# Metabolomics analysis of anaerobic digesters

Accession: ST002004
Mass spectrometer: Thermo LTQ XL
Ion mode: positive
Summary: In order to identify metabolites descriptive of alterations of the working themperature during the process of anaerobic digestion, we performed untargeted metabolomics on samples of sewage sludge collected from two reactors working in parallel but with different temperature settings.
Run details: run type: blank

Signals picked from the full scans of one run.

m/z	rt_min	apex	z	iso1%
455.960	6.03	6.3e3	-	-
98.919	6.04	5.7e3	-	-
101.070	6.06	1.9e5	-	-
104.992	6.06	4.8e4	-	-
260.222	6.06	5.6e3	-	-
139.914	6.07	1.5e4	-	-
268.096	6.07	1.3e4	-	-
286.106	6.07	1.2e4	-	-
79.988	6.07	1.1e4	-	-
371.298	6.07	5.1e3	-	-
61.047	6.07	4.8e3	-	-
258.278	6.07	4.7e3	-	-
165.109	6.09	3.0e4	-	-
377.325	6.09	5.9e3	-	-
79.029	6.09	5.6e3	-	-
567.327	6.09	4.6e3	-	-
98.918	6.10	1.2e4	-	-
81.044	6.10	6.6e3	-	-
570.456	6.10	6.2e3	-	-
60.044	6.12	2.8e5	-	-
101.070	6.12	2.1e5	-	-
104.992	6.12	5.2e4	-	-
268.098	6.12	1.2e4	-	-
325.072	6.13	1.6e4	-	-
199.188	6.13	5.2e3	-	-
64.015	6.15	3.1e5	-	-
100.111	6.15	5.1e3	-	-
79.989	6.16	3.5e5	-	-
82.052	6.16	6.9e3	-	-
178.880	6.16	5.3e3	-	-
239.148	6.16	4.7e3	-	-
287.116	6.18	5.4e4	-	-
136.939	6.18	2.0e4	-	-
217.104	6.18	7.6e3	-	-
186.995	6.18	7.0e3	-	-
373.350	6.18	6.7e3	-	-
300.201	6.18	4.4e3	-	-
408.368	6.19	5.3e3	-	-
124.086	6.23	2.8e4	-	-
81.044	6.23	8.6e3	-	-
325.072	6.24	1.2e4	-	-
507.327	6.24	6.4e3	-	-
101.070	6.26	2.8e5	-	-
164.106	6.27	1.7e4	-	-
60.044	6.29	3.1e5	-	-
288.253	6.29	8.4e3	-	-
194.642	6.30	5.3e3	-	-
165.109	6.32	4.2e4	-	-
111.066	6.32	2.7e4	-	-
114.091	6.32	1.4e4	-	-
83.060	6.32	1.3e4	-	-
258.279	6.32	5.8e3	-	-
371.298	6.33	4.8e3	-	-
146.980	6.33	4.6e3	-	-
408.208	6.35	6.9e3	-	-
101.070	6.36	3.5e5	-	-
458.346	6.36	3.9e4	-	-
199.188	6.36	6.7e3	-	-
166.097	6.36	5.6e3	-	-
64.015	6.38	2.4e5	-	-
406.202	6.38	1.6e5	-	-
502.372	6.38	2.9e4	-	-
411.321	6.38	1.1e4	-	-
67.029	6.38	5.6e3	-	-
567.329	6.38	4.8e3	-	-
164.106	6.40	1.9e4	-	-
172.152	6.40	8.3e3	-	-
512.414	6.40	7.4e3	-	-
213.113	6.40	6.2e3	-	-
96.921	6.43	1.7e4	-	-
503.376	6.43	8.7e3	-	-
391.225	6.43	5.4e3	-	-
74.096	6.44	6.4e4	-	-
158.153	6.44	9.3e3	-	-
153.063	6.44	5.1e3	-	-
79.989	6.46	3.4e5	-	-
165.109	6.46	6.1e4	-	-
496.419	6.46	7.0e3	-	-
82.052	6.46	4.9e3	-	-
407.205	6.47	3.7e4	-	-
399.357	6.47	9.9e3	-	-
164.101	6.47	5.1e3	-	-
95.024	6.49	6.5e3	-	-
230.247	6.50	5.6e3	-	-
274.237	6.52	2.1e4	-	-
286.118	6.52	1.5e4	-	-
567.328	6.52	5.9e3	-	-
165.109	6.53	5.5e4	-	-
123.091	6.55	1.5e5	1	6
60.063	6.55	1.7e4	-	-
357.355	6.55	8.0e3	-	-
59.061	6.55	6.5e3	-	-
284.221	6.55	5.6e3	-	-
79.989	6.56	3.1e5	-	-
346.331	6.58	7.2e3	-	-
328.320	6.59	4.1e4	-	-
290.268	6.59	2.4e4	-	-
195.122	6.59	8.4e3	-	-
344.227	6.59	6.3e3	-	-
104.992	6.63	1.4e4	-	-
547.402	6.63	6.0e3	-	-
239.148	6.63	4.5e3	-	-
165.109	6.64	6.6e4	-	-
111.066	6.64	2.8e4	-	-
96.921	6.64	1.6e4	-	-
286.106	6.64	8.5e3	-	-
496.420	6.64	6.5e3	-	-
300.201	6.64	6.2e3	-	-
178.125	6.64	5.9e3	-	-
230.248	6.64	4.7e3	-	-
79.989	6.66	3.0e5	-	-
304.299	6.66	5.2e3	-	-
242.284	6.67	1.9e5	1	11
300.289	6.67	1.0e4	-	-
60.044	6.69	3.6e5	-	-
64.015	6.69	2.2e5	-	-
274.273	6.69	2.2e5	1	13
287.116	6.69	5.3e4	-	-
98.918	6.69	7.6e3	-	-
81.987	6.70	1.7e4	-	-
124.087	6.70	1.2e4	-	-
356.352	6.72	2.9e4	-	-
225.134	6.72	1.0e4	-	-
95.060	6.72	1.0e4	-	-
368.424	6.72	6.9e3	-	-
194.643	6.72	4.7e3	-	-
178.125	6.73	7.8e3	-	-
95.024	6.73	6.0e3	-	-
291.272	6.73	5.1e3	-	-
330.336	6.75	5.7e4	-	-
192.141	6.75	2.0e4	-	-
267.171	6.75	9.3e3	-	-
375.250	6.75	7.7e3	-	-
424.363	6.75	5.9e3	-	-
172.152	6.76	7.2e3	-	-
83.060	6.78	8.0e3	-	-
354.336	6.78	7.5e3	-	-
217.104	6.78	5.8e3	-	-
302.305	6.79	7.0e4	-	-
358.367	6.79	4.2e4	1	27
81.044	6.79	9.2e3	-	-
82.052	6.79	8.0e3	-	-
468.389	6.79	6.1e3	-	-
567.327	6.79	5.8e3	-	-
380.337	6.79	5.5e3	-	-
331.339	6.81	1.4e4	-	-
104.107	6.81	5.6e3	-	-
111.066	6.82	1.8e4	-	-
131.162	6.82	8.6e3	-	-
166.113	6.82	5.8e3	-	-
373.350	6.84	1.5e4	-	-
316.320	6.84	1.1e4	-	-
212.086	6.85	5.8e3	-	-
60.057	6.87	6.0e3	-	-
79.989	6.89	3.3e5	-	-
64.015	6.89	2.4e5	-	-
114.091	6.89	1.5e4	-	-
303.308	6.89	1.3e4	-	-
371.334	6.89	7.2e3	-	-
300.289	6.89	6.5e3	-	-
364.090	6.89	6.2e3	-	-
459.350	6.92	9.3e3	-	-
371.298	6.92	8.2e3	-	-
164.120	6.92	8.0e3	-	-
399.999	6.92	8.0e3	-	-
372.347	6.93	6.3e4	-	-
105.042	6.93	8.5e3	-	-
263.178	6.93	8.2e3	-	-
346.332	6.93	7.0e3	-	-
66.149	6.93	6.5e3	-	-
289.112	6.93	4.8e3	-	-
123.091	6.95	2.6e5	1	3
165.109	6.95	1.0e5	-	-
118.086	6.95	9.1e4	-	-
370.331	6.95	2.4e4	-	-
124.087	6.95	1.2e4	-	-
325.072	6.95	1.0e4	-	-
391.224	6.95	6.0e3	-	-
286.122	6.95	5.6e3	-	-
146.099	6.95	4.4e3	-	-
262.201	6.96	1.7e4	-	-
329.324	6.96	1.2e4	-	-
375.250	6.96	7.3e3	-	-
286.107	6.98	1.2e4	-	-
286.310	6.98	7.3e3	-	-
151.096	6.99	8.0e3	-	-
59.073	6.99	5.6e3	-	-
258.279	7.01	1.3e4	-	-
178.125	7.01	1.2e4	-	-
214.252	7.01	6.6e3	-	-
95.060	7.01	6.1e3	-	-
123.091	7.02	2.2e5	-	-
164.140	7.02	7.9e3	-	-
79.029	7.02	6.4e3	-	-
230.247	7.04	1.7e4	-	-
104.992	7.04	1.2e4	-	-
397.295	7.04	7.0e3	-	-
246.206	7.05	3.3e5	-	-
411.321	7.05	1.3e4	-	-
158.153	7.05	6.2e3	-	-
